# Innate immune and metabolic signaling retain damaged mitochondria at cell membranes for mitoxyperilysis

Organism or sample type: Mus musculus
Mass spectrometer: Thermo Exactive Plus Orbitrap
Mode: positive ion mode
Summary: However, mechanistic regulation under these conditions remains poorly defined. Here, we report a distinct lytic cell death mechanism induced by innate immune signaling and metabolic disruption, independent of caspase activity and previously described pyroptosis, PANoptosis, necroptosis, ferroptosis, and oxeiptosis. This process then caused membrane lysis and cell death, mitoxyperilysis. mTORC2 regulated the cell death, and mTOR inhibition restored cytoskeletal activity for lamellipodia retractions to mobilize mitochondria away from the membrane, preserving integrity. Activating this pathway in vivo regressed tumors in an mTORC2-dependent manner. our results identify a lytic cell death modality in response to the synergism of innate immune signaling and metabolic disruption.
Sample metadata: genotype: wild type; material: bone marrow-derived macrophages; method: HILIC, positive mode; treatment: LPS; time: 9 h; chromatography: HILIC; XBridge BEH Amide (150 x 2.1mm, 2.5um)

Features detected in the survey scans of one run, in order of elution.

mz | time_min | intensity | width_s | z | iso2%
154.0861 | 12.11 | 2.4e5 | 33 | - | -
364.1411 | 12.11 | 2.3e5 | 30 | - | -
236.0946 | 12.15 | 2.3e6 | 130 | 1 | -
206.0843 | 12.15 | 2.1e6 | 62 | - | -
381.1868 | 12.15 | 1.8e6 | 12 | - | -
403.2315 | 12.15 | 1.3e6 | 344 | - | -
213.1594 | 12.15 | 1.0e6 | 9 | - | -
290.1226 | 12.15 | 8.0e5 | 33 | - | -
346.9985 | 12.15 | 4.4e5 | 127 | - | -
178.0530 | 12.15 | 4.0e5 | 130 | - | -
235.1799 | 12.15 | 3.7e5 | 16 | - | -
267.9802 | 12.15 | 3.3e5 | 21 | - | -
493.1776 | 12.15 | 3.0e5 | 14 | - | -
718.0193 | 12.15 | 2.9e5 | 104 | - | -
204.0686 | 12.15 | 2.7e5 | 132 | - | -
268.1617 | 12.15 | 2.7e5 | 12 | - | -
116.0704 | 12.15 | 2.5e5 | 28 | - | -
419.3145 | 12.19 | 1.6e6 | 358 | - | -
343.2104 | 12.19 | 1.2e6 | 339 | - | -
202.1799 | 12.19 | 1.1e6 | 12 | - | -
243.1737 | 12.19 | 5.5e5 | 337 | - | -
700.5689 | 12.19 | 4.9e5 | 12 | - | -
274.0913 | 12.19 | 4.4e5 | 16 | - | -
301.1513 | 12.19 | 4.4e5 | 14 | - | -
258.1075 | 12.19 | 3.6e5 | 23 | - | -
157.0130 | 12.19 | 3.6e5 | 316 | - | -
201.1595 | 12.19 | 3.3e5 | 12 | - | -
245.1893 | 12.19 | 3.3e5 | 190 | - | -
268.2269 | 12.19 | 2.7e5 | 19 | - | -
73.0282 | 12.23 | 1.3e6 | 21 | - | -
343.0045 | 12.23 | 1.1e6 | 172 | - | -
61.0284 | 12.23 | 1.0e6 | 23 | - | -
345.0016 | 12.23 | 9.2e5 | 153 | - | -
134.1174 | 12.23 | 8.1e5 | 66 | - | -
166.1417 | 12.23 | 7.8e5 | 9 | - | -
71.0126 | 12.23 | 7.6e5 | 21 | - | -
178.0717 | 12.23 | 7.3e5 | 23 | - | -
381.1617 | 12.23 | 7.0e5 | 16 | - | -
341.0074 | 12.23 | 5.4e5 | 151 | - | -
362.7575 | 12.23 | 5.2e5 | 12 | - | -
